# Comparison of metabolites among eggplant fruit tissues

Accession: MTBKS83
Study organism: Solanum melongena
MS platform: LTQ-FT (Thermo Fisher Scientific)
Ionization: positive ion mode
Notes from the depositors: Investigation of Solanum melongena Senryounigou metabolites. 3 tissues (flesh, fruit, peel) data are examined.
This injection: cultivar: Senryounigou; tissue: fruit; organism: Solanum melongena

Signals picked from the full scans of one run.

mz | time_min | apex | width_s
470.358 | 31.39 | 1.2e3 | 37
198.185 | 31.39 | 1.2e3 | 39
357.268 | 31.39 | 1.0e3 | 29
811.376 | 31.44 | 1.0e3 | 81
376.019 | 31.48 | 2.1e3 | 16
714.483 | 31.48 | 1.6e3 | 91
708.468 | 31.48 | 1.3e3 | 36
224.186 | 31.48 | 1.3e3 | 13
1125.683 | 31.52 | 2.1e3 | 20
1139.564 | 31.52 | 1.3e3 | 9
1123.774 | 31.56 | 1.7e3 | 71
1140.743 | 31.56 | 1.2e3 | 20
134.541 | 31.63 | 3.1e3 | 11
134.540 | 31.63 | 2.8e3 | 9
646.124 | 31.63 | 2.7e3 | 17
269.065 | 31.63 | 2.6e3 | 13
646.136 | 31.63 | 2.4e3 | 15
269.093 | 31.63 | 2.4e3 | 20
644.082 | 31.63 | 2.1e3 | 15
646.080 | 31.63 | 1.8e3 | 13
269.058 | 31.63 | 1.7e3 | 15
378.051 | 31.63 | 1.5e3 | 16
982.627 | 31.67 | 2.5e3 | 13
1494.507 | 31.67 | 2.4e3 | 25
1123.730 | 31.67 | 2.1e3 | 26
1123.596 | 31.67 | 1.9e3 | 27
134.537 | 31.67 | 1.9e3 | 17
893.349 | 31.67 | 1.8e3 | 15
1140.570 | 31.67 | 1.8e3 | 25
810.851 | 31.67 | 1.6e3 | 24
1102.822 | 31.67 | 1.4e3 | 27
877.302 | 31.70 | 2.7e3 | 20
134.538 | 31.70 | 2.1e3 | 15
269.095 | 31.70 | 1.9e3 | 9
714.530 | 31.70 | 1.9e3 | 74
134.541 | 31.70 | 1.1e3 | 11
134.537 | 31.70 | 1.0e3 | 15
877.384 | 31.74 | 3.3e3 | 20
877.333 | 31.74 | 2.7e3 | 15
877.408 | 31.74 | 2.7e3 | 15
753.363 | 31.74 | 2.2e3 | 11
1101.615 | 31.74 | 1.9e3 | 306
810.827 | 31.74 | 1.3e3 | 40
877.251 | 31.74 | 1.2e3 | 18
381.036 | 31.81 | 2.0e3 | 43
716.522 | 31.81 | 9.6e2 | 38
502.314 | 31.84 | 2.1e3 | 25
1124.736 | 31.89 | 1.2e3 | 117
117.589 | 31.89 | 5.7e2 | 23
236.184 | 31.93 | 2.7e3 | 92
1118.644 | 31.93 | 1.6e3 | 23
1124.775 | 31.93 | 1.4e3 | 21
1139.564 | 31.93 | 1.2e3 | 57
469.339 | 31.93 | 8.7e2 | 30
1119.553 | 31.93 | 7.1e2 | 10
707.465 | 31.97 | 1.9e3 | 53
1102.787 | 31.97 | 1.7e3 | 95
235.173 | 31.97 | 1.5e3 | 38
552.354 | 31.97 | 1.5e3 | 13
1118.854 | 31.97 | 1.1e3 | 26
1102.580 | 31.97 | 8.8e2 | 18
467.277 | 32.01 | 1.2e3 | 25
485.272 | 32.01 | 1.1e3 | 20
522.361 | 32.01 | 1.0e3 | 15
663.244 | 32.06 | 9.8e2 | 18
810.309 | 32.06 | 5.8e2 | 36
379.039 | 32.10 | 3.2e3 | 90
508.340 | 32.10 | 2.0e3 | 38
663.311 | 32.10 | 1.6e3 | 36
679.334 | 32.10 | 1.2e3 | 21
1124.509 | 32.10 | 8.0e2 | 29
391.284 | 32.14 | 2.2e3 | 50
715.540 | 32.14 | 1.3e3 | 26
1120.639 | 32.14 | 8.0e2 | 31
376.053 | 32.19 | 9.7e2 | 73
1141.702 | 32.19 | 8.5e2 | 34
1494.496 | 32.23 | 1.5e3 | 34
663.272 | 32.23 | 1.4e3 | 36
608.775 | 32.23 | 1.2e3 | 21
1119.856 | 32.23 | 1.1e3 | 31
1118.895 | 32.23 | 9.8e2 | 26
811.464 | 32.23 | 7.9e2 | 52
236.180 | 32.23 | 5.7e2 | 24
810.394 | 32.27 | 1.3e3 | 11
469.369 | 32.27 | 7.7e2 | 31
522.355 | 32.32 | 3.1e3 | 44
610.247 | 32.32 | 1.1e3 | 29
559.353 | 32.32 | 1.1e3 | 29
391.289 | 32.32 | 8.3e2 | 31
378.016 | 32.36 | 2.1e3 | 106
1139.701 | 32.36 | 1.8e3 | 40
681.332 | 32.36 | 1.6e3 | 34
1119.643 | 32.36 | 1.3e3 | 57
610.310 | 32.36 | 7.7e2 | 26
380.014 | 32.36 | 5.5e2 | 16
1132.705 | 32.40 | 1.1e3 | 24
551.337 | 32.40 | 6.0e2 | 16
379.046 | 32.45 | 1.0e3 | 26
1140.704 | 32.49 | 1.2e3 | 50
1147.760 | 32.49 | 1.2e3 | 58
405.197 | 32.49 | 1.0e3 | 63
1102.582 | 32.49 | 1.0e3 | 21
1123.813 | 32.49 | 7.4e2 | 19
663.243 | 32.49 | 6.8e2 | 11
1132.791 | 32.54 | 9.4e2 | 26
1124.709 | 32.58 | 2.8e3 | 32
715.540 | 32.58 | 1.4e3 | 32
1101.823 | 32.58 | 1.1e3 | 40
610.299 | 32.58 | 1.1e3 | 29
610.270 | 32.58 | 9.8e2 | 21
663.256 | 32.58 | 8.1e2 | 34
1132.831 | 32.58 | 7.9e2 | 50
611.288 | 32.67 | 1.2e3 | 21
308.001 | 32.67 | 8.2e2 | 18
378.055 | 32.67 | 5.7e2 | 42
811.445 | 32.71 | 1.3e3 | 37
1124.595 | 32.71 | 1.2e3 | 50
1125.713 | 32.71 | 8.5e2 | 24
1124.556 | 32.71 | 7.7e2 | 37
540.959 | 32.71 | 7.2e2 | 45
810.392 | 32.76 | 1.3e3 | 55
189.014 | 32.76 | 7.9e2 | 32
665.287 | 32.80 | 2.4e3 | 29
332.651 | 32.80 | 8.6e2 | 21
1103.677 | 32.85 | 1.5e3 | 24
380.010 | 32.85 | 5.0e2 | 19
376.019 | 32.89 | 2.1e3 | 34
665.348 | 32.89 | 1.7e3 | 29
666.338 | 32.89 | 1.1e3 | 45
117.589 | 32.89 | 8.3e2 | 58
709.446 | 32.89 | 7.5e2 | 18
228.195 | 32.93 | 2.7e3 | 16
810.350 | 32.93 | 1.1e3 | 234
1118.854 | 32.93 | 1.1e3 | 18
609.320 | 32.93 | 9.7e2 | 107
714.623 | 32.93 | 7.2e2 | 55
696.359 | 32.98 | 1.5e3 | 16
405.448 | 32.98 | 1.3e3 | 45
665.257 | 32.98 | 1.2e3 | 34
1119.557 | 32.98 | 1.1e3 | 55
715.607 | 32.98 | 8.6e2 | 34
610.310 | 32.98 | 8.4e2 | 34
235.165 | 32.98 | 5.9e2 | 29
679.333 | 33.02 | 1.6e3 | 50
711.496 | 33.02 | 1.0e3 | 18
680.336 | 33.06 | 1.3e3 | 34
379.029 | 33.06 | 8.8e2 | 73
559.343 | 33.06 | 8.1e2 | 31
1139.614 | 33.11 | 2.9e3 | 34
117.589 | 33.11 | 7.9e2 | 36
376.009 | 33.11 | 6.4e2 | 16
1123.814 | 33.19 | 1.4e3 | 39
1124.513 | 33.19 | 1.2e3 | 58
1146.756 | 33.24 | 2.9e3 | 31
609.267 | 33.24 | 2.0e3 | 122
1118.553 | 33.24 | 1.1e3 | 107
377.030 | 33.24 | 9.2e2 | 86
626.280 | 33.28 | 1.5e3 | 127
559.353 | 33.28 | 1.3e3 | 122
714.455 | 33.28 | 8.6e2 | 52
810.481 | 33.28 | 5.3e2 | 26
1119.778 | 33.33 | 1.9e3 | 44
378.050 | 33.33 | 1.2e3 | 107
1133.833 | 33.33 | 9.2e2 | 31
377.032 | 33.33 | 8.7e2 | 36
379.019 | 33.33 | 7.1e2 | 26
714.637 | 33.41 | 8.0e2 | 31
405.204 | 33.41 | 7.9e2 | 42
377.044 | 33.41 | 5.3e2 | 18
665.302 | 33.41 | 5.3e2 | 21
714.530 | 33.46 | 2.3e3 | 26
610.300 | 33.46 | 1.2e3 | 70
559.855 | 33.46 | 7.1e2 | 10
378.016 | 33.50 | 2.4e3 | 44
411.251 | 33.50 | 1.5e3 | 73
357.273 | 33.50 | 9.2e2 | 18
541.281 | 33.54 | 2.2e3 | 83
707.487 | 33.54 | 8.9e2 | 16
1120.821 | 33.58 | 8.6e2 | 18
1124.554 | 33.58 | 7.3e2 | 39
715.607 | 33.58 | 7.1e2 | 21
1120.753 | 33.63 | 1.7e3 | 34
1119.644 | 33.63 | 1.3e3 | 44
714.469 | 33.63 | 1.0e3 | 37
609.217 | 33.63 | 6.2e2 | 18
810.394 | 33.67 | 1.4e3 | 57
811.376 | 33.67 | 1.1e3 | 148
1132.793 | 33.67 | 7.3e2 | 18
1124.595 | 33.72 | 1.1e3 | 23
610.309 | 33.72 | 8.1e2 | 23
353.268 | 33.76 | 2.4e3 | 10
659.334 | 33.76 | 1.9e3 | 13
714.605 | 33.76 | 1.4e3 | 73
266.222 | 33.76 | 1.4e3 | 13
811.944 | 33.76 | 1.3e3 | 21
1124.779 | 33.76 | 8.8e2 | 23
280.248 | 33.80 | 2.8e3 | 21
387.181 | 33.80 | 1.9e3 | 13
1133.711 | 33.80 | 1.5e3 | 28
266.230 | 33.80 | 1.4e3 | 13
249.202 | 33.80 | 1.2e3 | 26
266.236 | 33.80 | 1.0e3 | 21
625.291 | 33.80 | 8.3e2 | 23
707.399 | 33.80 | 8.1e2 | 21
266.228 | 33.84 | 2.0e3 | 18
665.304 | 33.84 | 1.7e3 | 31
1118.598 | 33.84 | 1.1e3 | 73
550.829 | 33.84 | 6.9e2 | 18
609.268 | 33.89 | 2.2e3 | 85
376.019 | 33.89 | 1.8e3 | 47
665.257 | 33.89 | 1.4e3 | 31
266.226 | 33.89 | 1.3e3 | 31
235.187 | 33.89 | 1.2e3 | 67
304.648 | 33.89 | 5.7e2 | 59
665.288 | 33.93 | 2.3e3 | 29
551.853 | 33.93 | 2.1e3 | 112
540.926 | 33.93 | 1.0e3 | 31
188.017 | 33.93 | 8.2e2 | 42
332.655 | 33.97 | 1.1e3 | 18
332.651 | 33.97 | 1.0e3 | 23
391.284 | 34.02 | 2.9e3 | 36
380.023 | 34.02 | 1.4e3 | 182
716.524 | 34.02 | 1.1e3 | 116
1101.578 | 34.06 | 1.5e3 | 385
611.287 | 34.06 | 1.3e3 | 62
683.346 | 34.06 | 1.3e3 | 34
716.578 | 34.06 | 1.0e3 | 44
376.018 | 34.10 | 2.3e3 | 10
378.016 | 34.10 | 2.1e3 | 23
1121.732 | 34.10 | 1.2e3 | 16
1142.659 | 34.10 | 7.5e2 | 29
378.051 | 34.10 | 6.7e2 | 16
357.268 | 34.15 | 1.9e3 | 122
1132.703 | 34.15 | 1.2e3 | 41
1101.866 | 34.15 | 8.2e2 | 21
610.259 | 34.19 | 1.4e3 | 83
1118.864 | 34.19 | 1.3e3 | 31
682.311 | 34.19 | 9.8e2 | 31
1123.705 | 34.23 | 3.1e3 | 65
608.274 | 34.23 | 1.4e3 | 23
1133.791 | 34.23 | 1.1e3 | 31
379.038 | 34.28 | 3.0e3 | 26
236.177 | 34.28 | 6.1e2 | 26
188.017 | 34.32 | 1.1e3 | 111
610.269 | 34.32 | 9.7e2 | 62
625.248 | 34.32 | 9.4e2 | 18
1118.896 | 34.32 | 7.6e2 | 15
540.928 | 34.36 | 7.4e2 | 15
324.207 | 34.36 | 6.8e2 | 21
1124.511 | 34.36 | 6.5e2 | 18
1120.781 | 34.40 | 1.0e3 | 36
198.185 | 34.40 | 8.2e2 | 20
1119.557 | 34.40 | 7.6e2 | 59
540.958 | 34.40 | 6.9e2 | 20
610.308 | 34.40 | 5.7e2 | 18
1494.496 | 34.44 | 1.6e3 | 41
625.303 | 34.44 | 7.9e2 | 13
714.426 | 34.44 | 6.7e2 | 26
357.281 | 34.44 | 6.4e2 | 25
381.036 | 34.49 | 2.4e3 | 33
1119.863 | 34.49 | 9.4e2 | 23
469.340 | 34.49 | 8.9e2 | 122
236.180 | 34.49 | 8.0e2 | 54
378.016 | 34.53 | 2.4e3 | 55
677.317 | 34.53 | 1.9e3 | 75
1123.594 | 34.53 | 1.3e3 | 141
405.197 | 34.53 | 1.2e3 | 23
377.033 | 34.53 | 7.9e2 | 28
379.030 | 34.53 | 6.5e2 | 18
715.522 | 34.57 | 3.2e3 | 266
715.487 | 34.57 | 1.8e3 | 239
810.482 | 34.57 | 6.4e2 | 38
391.284 | 34.61 | 2.1e3 | 38
376.019 | 34.61 | 1.7e3 | 28
694.342 | 34.61 | 1.2e3 | 18
117.589 | 34.61 | 8.6e2 | 15
376.053 | 34.61 | 7.8e2 | 23
811.463 | 34.61 | 7.5e2 | 121
405.453 | 34.61 | 6.3e2 | 23
714.638 | 34.61 | 6.0e2 | 30
551.352 | 34.66 | 2.8e3 | 47
377.043 | 34.66 | 1.6e3 | 13
810.850 | 34.66 | 1.2e3 | 38
405.450 | 34.66 | 1.1e3 | 54
1119.602 | 34.66 | 8.5e2 | 102
1123.764 | 34.66 | 8.3e2 | 42
714.605 | 34.70 | 1.4e3 | 40
309.998 | 34.70 | 1.0e3 | 30
707.485 | 34.70 | 7.4e2 | 25
714.530 | 34.74 | 3.0e3 | 202
715.591 | 34.74 | 2.4e3 | 198
609.267 | 34.74 | 2.3e3 | 50
696.542 | 34.74 | 1.3e3 | 28
1119.652 | 34.74 | 1.1e3 | 55
709.500 | 34.74 | 1.0e3 | 68
716.579 | 34.74 | 1.0e3 | 23
188.018 | 34.78 | 9.1e2 | 46
609.319 | 34.78 | 8.2e2 | 28
715.472 | 34.78 | 7.0e2 | 15
1120.752 | 34.83 | 1.9e3 | 10
810.327 | 34.83 | 1.2e3 | 88
280.248 | 34.83 | 1.1e3 | 30
1123.815 | 34.83 | 9.1e2 | 73
357.770 | 34.83 | 8.5e2 | 80
1132.660 | 34.83 | 7.2e2 | 54
1124.709 | 34.87 | 1.5e3 | 15
647.307 | 34.87 | 1.4e3 | 20
1121.730 | 34.87 | 1.2e3 | 38
391.291 | 34.87 | 7.6e2 | 25
117.589 | 34.87 | 7.5e2 | 24
376.019 | 34.91 | 2.1e3 | 20
357.277 | 34.91 | 7.6e2 | 66
716.595 | 34.91 | 6.2e2 | 13
470.357 | 34.99 | 1.7e3 | 22
728.524 | 34.99 | 1.3e3 | 29
1119.556 | 34.99 | 9.9e2 | 101
379.044 | 34.99 | 8.6e2 | 33
1103.751 | 34.99 | 8.5e2 | 48
1118.641 | 35.03 | 2.2e3 | 91
476.309 | 35.03 | 1.9e3 | 11
1139.570 | 35.03 | 1.3e3 | 29
559.342 | 35.03 | 1.2e3 | 52
476.234 | 35.03 | 1.1e3 | 19
1118.895 | 35.03 | 8.3e2 | 17
707.416 | 35.03 | 7.5e2 | 63
1189.823 | 35.07 | 2.8e3 | 17
520.280 | 35.07 | 1.7e3 | 12
238.128 | 35.07 | 1.2e3 | 11
520.257 | 35.07 | 7.3e2 | 17
357.256 | 35.07 | 7.2e2 | 45
236.184 | 35.11 | 2.8e3 | 75
1182.737 | 35.11 | 2.8e3 | 14
304.641 | 35.11 | 1.5e3 | 181
238.140 | 35.11 | 1.3e3 | 9
238.143 | 35.11 | 1.3e3 | 11
811.377 | 35.11 | 1.2e3 | 47
520.250 | 35.11 | 1.1e3 | 14
198.185 | 35.11 | 1.1e3 | 58
1102.540 | 35.11 | 9.9e2 | 29
469.363 | 35.11 | 9.0e2 | 17
1142.652 | 35.11 | 8.4e2 | 14
715.574 | 35.14 | 2.7e3 | 268
610.260 | 35.14 | 1.5e3 | 61
376.053 | 35.14 | 1.0e3 | 30
609.243 | 35.19 | 1.2e3 | 189
1494.495 | 35.23 | 1.4e3 | 22
1123.554 | 35.23 | 1.1e3 | 107
376.019 | 35.28 | 2.1e3 | 27
595.264 | 35.28 | 1.6e3 | 16
380.027 | 35.28 | 1.2e3 | 11
357.774 | 35.28 | 6.3e2 | 20
1118.852 | 35.32 | 1.4e3 | 60
1120.779 | 35.32 | 1.3e3 | 18
1123.594 | 35.32 | 1.2e3 | 49
724.459 | 35.32 | 8.5e2 | 13
485.271 | 35.36 | 1.9e3 | 33
609.267 | 35.36 | 1.8e3 | 45
485.278 | 35.36 | 1.3e3 | 23
379.030 | 35.36 | 8.9e2 | 109
1125.714 | 35.36 | 8.5e2 | 10
610.234 | 35.36 | 8.1e2 | 43
469.339 | 35.36 | 7.7e2 | 27
559.855 | 35.36 | 6.7e2 | 21
467.277 | 35.40 | 2.6e3 | 31
502.314 | 35.40 | 2.4e3 | 26
717.561 | 35.40 | 1.7e3 | 137
1102.825 | 35.40 | 7.7e2 | 38
716.592 | 35.40 | 6.3e2 | 26
810.852 | 35.45 | 1.0e3 | 26
485.305 | 35.45 | 8.8e2 | 43
726.471 | 35.45 | 7.3e2 | 29
625.251 | 35.45 | 7.2e2 | 18
625.292 | 35.49 | 6.5e2 | 15
357.268 | 35.53 | 1.6e3 | 13
376.018 | 35.53 | 1.6e3 | 13
236.186 | 35.53 | 7.9e2 | 31
1124.710 | 35.58 | 1.8e3 | 69
469.363 | 35.58 | 9.3e2 | 26
379.047 | 35.58 | 9.0e2 | 33
236.184 | 35.62 | 2.6e3 | 52
714.606 | 35.62 | 1.4e3 | 70
811.375 | 35.62 | 1.1e3 | 104
1121.730 | 35.62 | 1.0e3 | 18
610.310 | 35.62 | 8.4e2 | 75
1133.662 | 35.62 | 7.5e2 | 23
811.920 | 35.67 | 2.3e3 | 101
715.540 | 35.67 | 2.2e3 | 43
1102.538 | 35.67 | 1.2e3 | 80
696.541 | 35.67 | 1.2e3 | 59
405.197 | 35.67 | 8.3e2 | 28
117.589 | 35.67 | 7.6e2 | 33
810.482 | 35.67 | 7.4e2 | 18
476.294 | 35.71 | 3.2e3 | 12
1118.635 | 35.71 | 1.8e3 | 88
625.303 | 35.71 | 6.9e2 | 21
1119.601 | 35.71 | 6.1e2 | 28
476.263 | 35.75 | 3.2e3 | 12
687.496 | 35.75 | 1.6e3 | 7
357.268 | 35.75 | 1.5e3 | 20
376.019 | 35.79 | 2.2e3 | 15
